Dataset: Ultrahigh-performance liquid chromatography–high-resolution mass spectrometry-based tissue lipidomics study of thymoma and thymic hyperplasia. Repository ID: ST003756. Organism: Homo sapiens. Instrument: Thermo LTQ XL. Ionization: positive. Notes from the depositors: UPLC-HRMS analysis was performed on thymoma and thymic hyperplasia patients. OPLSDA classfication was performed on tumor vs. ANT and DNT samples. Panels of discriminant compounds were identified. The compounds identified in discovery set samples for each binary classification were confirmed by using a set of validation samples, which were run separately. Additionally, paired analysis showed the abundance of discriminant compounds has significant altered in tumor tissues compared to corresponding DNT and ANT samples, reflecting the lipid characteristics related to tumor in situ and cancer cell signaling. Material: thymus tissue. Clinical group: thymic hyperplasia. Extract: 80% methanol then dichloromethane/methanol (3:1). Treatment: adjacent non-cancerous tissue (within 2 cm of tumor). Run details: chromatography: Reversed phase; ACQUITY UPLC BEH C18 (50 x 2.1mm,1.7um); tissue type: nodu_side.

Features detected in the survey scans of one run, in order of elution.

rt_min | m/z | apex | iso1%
13.41 | 267.983 | 7.8e3 | -
13.43 | 114.066 | 1.8e4 | -
13.45 | 384.336 | 1.6e4 | -
13.45 | 826.667 | 1.4e4 | -
13.45 | 798.599 | 1.0e4 | 51
13.45 | 452.384 | 7.8e3 | -
13.47 | 436.341 | 2.9e4 | -
13.48 | 174.160 | 9.2e4 | -
13.48 | 113.107 | 2.9e4 | -
13.48 | 429.392 | 1.2e4 | -
13.50 | 130.159 | 2.2e4 | -
13.53 | 104.107 | 2.5e4 | -
13.53 | 457.436 | 2.3e4 | -
13.55 | 832.619 | 9.8e3 | -
13.58 | 238.144 | 2.5e4 | 9
13.60 | 125.107 | 1.9e4 | -
13.62 | 122.096 | 2.1e4 | -
13.62 | 800.652 | 1.3e4 | -
13.62 | 429.425 | 7.5e3 | 31
13.72 | 630.618 | 1.1e4 | 57
13.72 | 827.668 | 7.3e3 | -
13.74 | 813.628 | 1.6e4 | -
13.75 | 813.719 | 6.2e4 | -
13.75 | 429.417 | 1.7e4 | -
13.75 | 198.304 | 1.3e4 | -
13.78 | 883.646 | 3.4e4 | 44
13.80 | 384.336 | 2.1e4 | -
13.80 | 951.634 | 9.9e3 | 35
13.80 | 897.635 | 8.8e3 | -
13.82 | 835.664 | 5.6e4 | 47
13.82 | 814.647 | 3.3e4 | 25
13.82 | 814.727 | 3.1e4 | 25
13.82 | 814.766 | 1.9e4 | -
13.82 | 814.618 | 1.6e4 | -
13.82 | 816.710 | 1.5e4 | -
13.82 | 203.424 | 1.5e4 | -
13.82 | 200.174 | 1.2e4 | -
13.82 | 815.719 | 1.1e4 | -
13.82 | 384.373 | 1.1e4 | -
13.82 | 826.163 | 8.4e3 | -
13.82 | 203.675 | 7.5e3 | -
13.83 | 426.320 | 1.7e4 | 56
13.83 | 198.306 | 1.7e4 | -
13.83 | 423.306 | 1.3e4 | -
13.85 | 732.591 | 1.1e4 | -
13.85 | 813.561 | 1.1e4 | -
13.85 | 813.799 | 1.0e4 | 66
13.85 | 200.176 | 1.0e4 | -
13.85 | 851.638 | 9.3e3 | -
13.86 | 813.582 | 9.4e3 | -
13.86 | 800.683 | 8.0e3 | -
13.86 | 813.534 | 7.7e3 | 84
13.88 | 813.749 | 2.2e4 | 42
13.88 | 816.667 | 1.5e4 | -
13.88 | 356.352 | 1.4e4 | -
13.88 | 338.331 | 1.3e4 | -
13.89 | 756.591 | 5.9e4 | 44
13.91 | 594.582 | 5.2e4 | -
13.93 | 787.696 | 6.5e4 | 34
13.93 | 384.356 | 3.7e4 | -
13.93 | 814.716 | 3.7e4 | -
13.93 | 787.763 | 9.7e3 | -
13.93 | 788.725 | 8.5e3 | -
13.94 | 826.675 | 8.0e4 | 44
13.94 | 842.662 | 6.0e4 | 50
13.94 | 892.677 | 3.1e4 | -
13.94 | 384.336 | 3.0e4 | 28
13.94 | 813.634 | 1.6e4 | -
13.94 | 200.179 | 1.3e4 | -
13.94 | 429.426 | 1.0e4 | -
13.94 | 273.494 | 8.0e3 | -
13.96 | 809.649 | 2.1e4 | 54
13.96 | 595.585 | 2.0e4 | -
13.96 | 946.716 | 1.5e4 | 47
13.96 | 819.655 | 7.8e3 | -
13.97 | 628.602 | 2.2e4 | 38
13.97 | 668.594 | 1.9e4 | -
13.97 | 198.304 | 1.9e4 | -
13.97 | 429.396 | 1.8e4 | -
13.97 | 852.682 | 1.8e4 | -
13.97 | 857.630 | 1.5e4 | -
13.97 | 1029.951 | 1.4e4 | 56
13.97 | 196.920 | 8.8e3 | -
13.99 | 691.671 | 4.2e4 | 60
13.99 | 893.680 | 1.5e4 | -
13.99 | 384.325 | 1.1e4 | -
13.99 | 1051.935 | 9.5e3 | 57
13.99 | 787.565 | 7.9e3 | -
14.00 | 839.699 | 5.6e4 | 58
14.00 | 787.709 | 4.3e4 | 47
14.00 | 384.360 | 3.2e4 | -
14.00 | 814.634 | 1.3e4 | -
14.00 | 787.597 | 1.3e4 | -
14.00 | 813.606 | 1.1e4 | -
14.02 | 669.597 | 1.0e4 | -
14.02 | 384.320 | 1.0e4 | -
14.02 | 628.551 | 9.0e3 | -
14.02 | 787.584 | 7.1e3 | -
14.04 | 198.301 | 1.6e4 | -
14.04 | 572.441 | 1.5e4 | 37
14.04 | 832.604 | 7.5e3 | -
14.05 | 767.687 | 4.2e4 | -
14.05 | 866.661 | 1.1e4 | 59
14.05 | 790.579 | 1.0e4 | -
14.05 | 800.661 | 9.0e3 | -
14.07 | 654.566 | 1.7e4 | 44
14.07 | 642.578 | 1.2e4 | 59
14.08 | 665.655 | 2.1e4 | 45
14.08 | 1003.937 | 1.1e4 | 62
14.08 | 602.585 | 9.8e3 | -
14.08 | 832.620 | 7.4e3 | 45
14.08 | 385.337 | 7.4e3 | -
14.10 | 664.587 | 5.1e4 | 29
14.10 | 429.416 | 1.5e4 | -
14.10 | 787.600 | 9.1e3 | -
14.10 | 385.360 | 8.8e3 | -
14.12 | 813.729 | 3.6e4 | 25
14.12 | 384.336 | 2.6e4 | 36
14.12 | 200.181 | 1.2e4 | -
14.12 | 813.618 | 8.7e3 | -
14.12 | 813.791 | 7.4e3 | -
14.13 | 429.421 | 1.5e4 | -
14.13 | 812.673 | 7.5e3 | -
14.15 | 768.690 | 2.0e4 | -
14.15 | 813.638 | 1.6e4 | -
14.15 | 813.568 | 7.7e3 | -
14.15 | 813.577 | 7.2e3 | -
14.15 | 144.102 | 7.1e3 | -
14.18 | 200.179 | 1.2e4 | -
14.19 | 924.742 | 4.4e4 | 68
14.19 | 868.678 | 2.5e4 | 53
14.19 | 813.764 | 1.5e4 | 53
14.19 | 815.561 | 1.2e4 | -
14.19 | 901.666 | 9.6e3 | 66
14.19 | 626.571 | 9.3e3 | -
14.19 | 429.425 | 8.6e3 | -
14.19 | 338.325 | 7.7e3 | -
14.21 | 198.305 | 1.8e4 | -
14.21 | 912.705 | 8.8e3 | 58
14.23 | 675.675 | 2.0e4 | 54
14.24 | 813.619 | 1.6e4 | -
14.24 | 384.372 | 1.4e4 | -
14.24 | 429.396 | 1.3e4 | -
14.24 | 429.432 | 9.2e3 | -
14.26 | 800.617 | 6.4e4 | 48
14.26 | 832.662 | 1.8e4 | 60
14.26 | 776.606 | 1.1e4 | -
14.27 | 708.613 | 5.1e4 | 39
14.27 | 782.606 | 2.8e4 | 43
14.27 | 902.697 | 1.2e4 | 78
14.27 | 200.176 | 1.1e4 | -
14.27 | 701.511 | 7.4e3 | -
14.29 | 929.762 | 2.0e4 | 27
14.29 | 850.629 | 8.3e3 | -
14.30 | 818.589 | 3.2e4 | 48
14.30 | 824.614 | 2.3e4 | 46
14.30 | 813.660 | 2.1e4 | 58
14.30 | 592.602 | 1.0e4 | -
14.30 | 368.425 | 8.2e3 | -
14.32 | 706.598 | 5.1e4 | 37
14.32 | 784.667 | 4.7e4 | 49
14.32 | 814.559 | 1.9e4 | -
14.32 | 840.573 | 1.5e4 | -
14.32 | 734.629 | 1.3e4 | 48
14.32 | 429.373 | 1.2e4 | -
14.32 | 732.612 | 1.2e4 | 46
14.32 | 845.608 | 1.2e4 | 36
14.32 | 734.568 | 8.9e3 | -
14.32 | 429.444 | 7.7e3 | -
14.34 | 928.759 | 3.8e4 | -
14.34 | 792.565 | 2.4e4 | -
14.34 | 198.308 | 1.5e4 | -
14.37 | 690.602 | 1.4e4 | 45
14.37 | 858.635 | 1.1e4 | 46
14.40 | 816.574 | 1.0e4 | -
14.42 | 872.635 | 1.7e4 | 66
14.42 | 800.650 | 9.1e3 | -
14.43 | 832.240 | 7.9e4 | 55
14.43 | 876.683 | 3.2e4 | 58
14.43 | 790.687 | 2.8e4 | 23
14.43 | 844.604 | 2.2e4 | -
14.43 | 766.655 | 1.7e4 | -
14.43 | 111.091 | 1.5e4 | -
14.43 | 894.693 | 1.1e4 | 65
14.43 | 385.340 | 9.5e3 | -
14.43 | 666.639 | 8.7e3 | -
14.43 | 664.456 | 8.2e3 | -
14.43 | 710.518 | 7.9e3 | -
14.43 | 898.731 | 7.7e3 | -
14.43 | 790.644 | 7.5e3 | -
14.45 | 812.541 | 1.1e4 | -
14.45 | 649.632 | 9.6e3 | -
14.45 | 599.579 | 7.8e3 | -
14.46 | 850.665 | 8.7e3 | -
14.48 | 608.597 | 1.6e4 | 31
14.48 | 792.669 | 1.2e4 | -
14.48 | 830.662 | 9.9e3 | -
14.48 | 1046.792 | 7.4e3 | -
14.50 | 826.678 | 8.5e3 | -
14.50 | 823.665 | 8.1e3 | -
14.50 | 660.627 | 7.4e3 | -
14.51 | 664.624 | 2.5e4 | 36
14.51 | 752.639 | 1.0e4 | -
14.51 | 954.774 | 9.7e3 | -
14.51 | 778.656 | 8.0e3 | -
14.51 | 338.324 | 7.1e3 | -
14.53 | 904.760 | 7.7e4 | 47
14.53 | 598.576 | 1.6e4 | -
14.53 | 338.332 | 1.3e4 | -
14.53 | 911.751 | 1.1e4 | -
14.53 | 793.674 | 7.3e3 | -
14.54 | 909.714 | 1.5e4 | 70
14.54 | 579.531 | 7.5e3 | -
14.56 | 801.650 | 9.6e3 | -
14.56 | 679.670 | 9.2e3 | 50
14.56 | 812.697 | 9.1e3 | -
14.56 | 767.658 | 8.7e3 | -
14.56 | 801.725 | 8.7e3 | -
14.56 | 927.746 | 7.5e3 | -
14.58 | 619.527 | 5.1e4 | 29
14.58 | 384.337 | 2.6e4 | -
14.58 | 642.603 | 2.1e4 | 49
14.58 | 804.674 | 8.4e3 | -
14.58 | 1002.865 | 8.3e3 | -
14.58 | 721.644 | 7.6e3 | -
14.59 | 828.684 | 3.7e4 | 55
14.59 | 635.500 | 2.0e4 | 43
14.59 | 776.652 | 1.8e4 | 48
14.59 | 663.453 | 1.7e4 | -
14.59 | 384.329 | 1.1e4 | -
14.59 | 694.596 | 9.4e3 | 63
14.59 | 826.667 | 7.4e3 | -
14.59 | 667.509 | 7.2e3 | -
14.61 | 189.102 | 5.1e4 | -
14.61 | 910.747 | 1.8e4 | -
14.61 | 661.516 | 1.8e4 | 35
14.61 | 878.742 | 1.3e4 | 55
14.61 | 565.566 | 8.5e3 | -
14.61 | 694.633 | 7.3e3 | -
14.62 | 852.683 | 7.3e4 | 38
14.62 | 422.303 | 6.1e4 | -
14.62 | 666.603 | 5.1e4 | 47
14.62 | 668.618 | 3.7e4 | 44
14.62 | 904.714 | 2.1e4 | 46
14.64 | 645.542 | 3.2e4 | 37
14.64 | 784.621 | 2.8e4 | 51
14.64 | 684.613 | 1.5e4 | -
14.64 | 200.178 | 1.3e4 | -
14.64 | 227.164 | 8.5e3 | -
14.64 | 522.596 | 8.2e3 | -
14.64 | 826.630 | 7.8e3 | -
14.65 | 384.336 | 2.2e4 | 37
14.65 | 429.374 | 1.0e4 | -
14.65 | 654.615 | 8.1e3 | -
14.67 | 808.620 | 5.4e4 | 40
14.67 | 677.691 | 5.3e4 | 42
14.67 | 580.602 | 1.3e4 | -
14.69 | 798.680 | 1.7e4 | 45
14.69 | 1015.973 | 1.1e4 | 90
14.70 | 311.014 | 8.0e4 | -
14.70 | 854.699 | 6.3e4 | 49
14.70 | 708.511 | 5.8e4 | 46
14.70 | 989.957 | 2.9e4 | 78
14.70 | 946.785 | 1.5e4 | 62
14.70 | 1136.802 | 9.9e3 | 69
14.72 | 656.582 | 4.0e4 | 46
14.72 | 628.599 | 1.6e4 | 41
14.72 | 429.394 | 1.3e4 | -
14.72 | 635.643 | 1.1e4 | 31
14.75 | 958.806 | 3.5e4 | 57
14.75 | 846.684 | 1.0e4 | -
14.75 | 951.703 | 9.4e3 | 46
14.75 | 429.438 | 8.7e3 | -
14.77 | 844.678 | 6.3e4 | -
14.77 | 810.637 | 2.5e4 | 45
14.77 | 198.304 | 1.7e4 | -
14.77 | 903.745 | 1.4e4 | -
14.77 | 780.634 | 1.3e4 | -
14.77 | 685.616 | 7.7e3 | -
14.77 | 955.777 | 7.3e3 | -
14.78 | 630.618 | 5.6e4 | 46
14.78 | 870.694 | 3.6e4 | 55
14.78 | 667.610 | 7.8e3 | -
14.78 | 921.712 | 7.7e3 | 55
14.80 | 670.610 | 6.1e4 | -
14.80 | 1031.968 | 2.4e4 | 59
14.80 | 956.791 | 1.8e4 | -
14.80 | 818.661 | 1.4e4 | -
14.80 | 686.583 | 1.3e4 | 48
14.80 | 200.173 | 1.2e4 | -
14.80 | 803.701 | 1.0e4 | 42
14.81 | 902.743 | 2.6e4 | -
14.81 | 974.748 | 2.0e4 | 64
14.83 | 845.681 | 3.4e4 | -
14.83 | 894.693 | 2.1e4 | 56
14.83 | 920.708 | 1.5e4 | -
14.83 | 816.733 | 1.4e4 | -
14.83 | 667.670 | 9.1e3 | -
14.84 | 671.613 | 2.6e4 | 24
14.84 | 198.309 | 1.8e4 | -
14.84 | 1053.949 | 1.8e4 | 59
14.84 | 880.716 | 1.6e4 | -
14.84 | 935.729 | 1.6e4 | 58
14.84 | 957.794 | 1.5e4 | -
14.84 | 764.639 | 1.4e4 | 49
14.84 | 674.644 | 1.1e4 | 44
14.84 | 604.602 | 9.0e3 | -
14.84 | 877.733 | 8.9e3 | -
14.84 | 860.636 | 8.8e3 | -
14.84 | 772.272 | 8.7e3 | 75
14.84 | 872.700 | 8.2e3 | -
14.84 | 790.670 | 8.2e3 | -
14.84 | 966.242 | 7.6e3 | -
14.84 | 800.690 | 7.4e3 | -
14.86 | 837.679 | 3.2e4 | 46
14.86 | 896.709 | 1.2e4 | -
14.86 | 200.175 | 1.2e4 | -
14.86 | 834.717 | 1.0e4 | -
14.86 | 203.928 | 9.2e3 | -
14.87 | 736.645 | 5.6e4 | 45
14.87 | 885.662 | 2.2e4 | 69
14.87 | 815.627 | 1.1e4 | -
14.87 | 713.567 | 9.2e3 | 47
14.89 | 815.735 | 2.5e4 | 44
14.89 | 816.665 | 1.2e4 | -
14.89 | 738.623 | 9.8e3 | -
14.91 | 734.628 | 5.0e4 | 43
14.91 | 815.679 | 3.1e4 | -
14.91 | 815.745 | 1.8e4 | 60
14.91 | 648.613 | 1.4e4 | 54
14.91 | 729.543 | 8.7e3 | -
14.91 | 429.434 | 8.5e3 | -
14.91 | 858.717 | 7.2e3 | -
14.92 | 762.659 | 1.6e4 | 66
14.92 | 760.644 | 1.3e4 | -
14.94 | 860.733 | 2.4e4 | 57
14.94 | 828.646 | 1.7e4 | 57
14.94 | 880.758 | 7.7e3 | 70
14.94 | 808.702 | 7.4e3 | -
14.95 | 912.764 | 6.2e4 | 58
14.95 | 384.338 | 2.0e4 | -
14.95 | 911.730 | 1.6e4 | -
14.95 | 941.798 | 1.3e4 | -
14.95 | 338.333 | 1.2e4 | -
14.95 | 384.365 | 9.1e3 | -
14.97 | 802.632 | 7.3e4 | 48
14.97 | 886.748 | 4.1e4 | -
14.97 | 907.778 | 3.5e4 | 25
14.97 | 815.660 | 1.3e4 | -
14.97 | 884.732 | 1.0e4 | 88
14.99 | 651.647 | 1.1e4 | -
15.00 | 812.696 | 4.0e4 | -
15.00 | 938.779 | 1.7e4 | 54
15.00 | 198.312 | 1.5e4 | -
15.00 | 906.258 | 1.5e4 | 57
15.00 | 200.176 | 1.1e4 | -
15.00 | 780.671 | 1.1e4 | -
15.02 | 906.775 | 6.7e4 | -
15.02 | 665.691 | 1.0e4 | 54
15.02 | 786.658 | 9.1e3 | -
15.02 | 912.733 | 8.3e3 | -
15.02 | 429.445 | 8.0e3 | -
15.02 | 917.719 | 7.9e3 | 66
15.03 | 830.717 | 1.5e4 | -
15.03 | 428.384 | 7.7e3 | -
15.07 | 880.761 | 7.3e3 | -
15.08 | 384.374 | 7.4e3 | -
15.11 | 874.653 | 3.7e4 | 55
15.11 | 696.614 | 9.7e3 | 38
15.13 | 830.699 | 3.8e4 | 64
15.13 | 960.822 | 2.4e4 | 63
15.13 | 636.629 | 2.4e4 | 34
15.13 | 205.075 | 1.9e4 | -
15.13 | 198.307 | 1.4e4 | -
15.13 | 937.745 | 1.2e4 | -
15.15 | 932.791 | 6.8e4 | 57
15.15 | 829.715 | 4.8e4 | -
15.15 | 906.730 | 1.4e4 | 65
15.15 | 662.644 | 1.3e4 | 42
15.15 | 794.686 | 8.1e3 | -
15.15 | 275.278 | 7.3e3 | -
15.16 | 856.714 | 2.7e4 | 49
15.16 | 908.790 | 1.5e4 | 83
15.16 | 116.107 | 7.4e3 | -
15.16 | 804.683 | 7.4e3 | 53
15.16 | 867.704 | 7.1e3 | -
15.18 | 250.956 | 3.8e4 | -
15.18 | 880.715 | 3.6e4 | 59
15.18 | 670.633 | 1.1e4 | -
15.18 | 938.748 | 8.1e3 | -
15.19 | 642.603 | 4.3e4 | 35
15.19 | 647.557 | 1.1e4 | -
15.19 | 918.800 | 9.2e3 | -
15.21 | 942.811 | 3.8e4 | 69
15.21 | 113.107 | 2.5e4 | -
15.21 | 879.744 | 7.6e3 | -
15.23 | 170.066 | 4.9e4 | -
15.23 | 862.748 | 3.7e4 | -
15.23 | 384.337 | 2.2e4 | 26
15.23 | 893.719 | 2.0e4 | 63
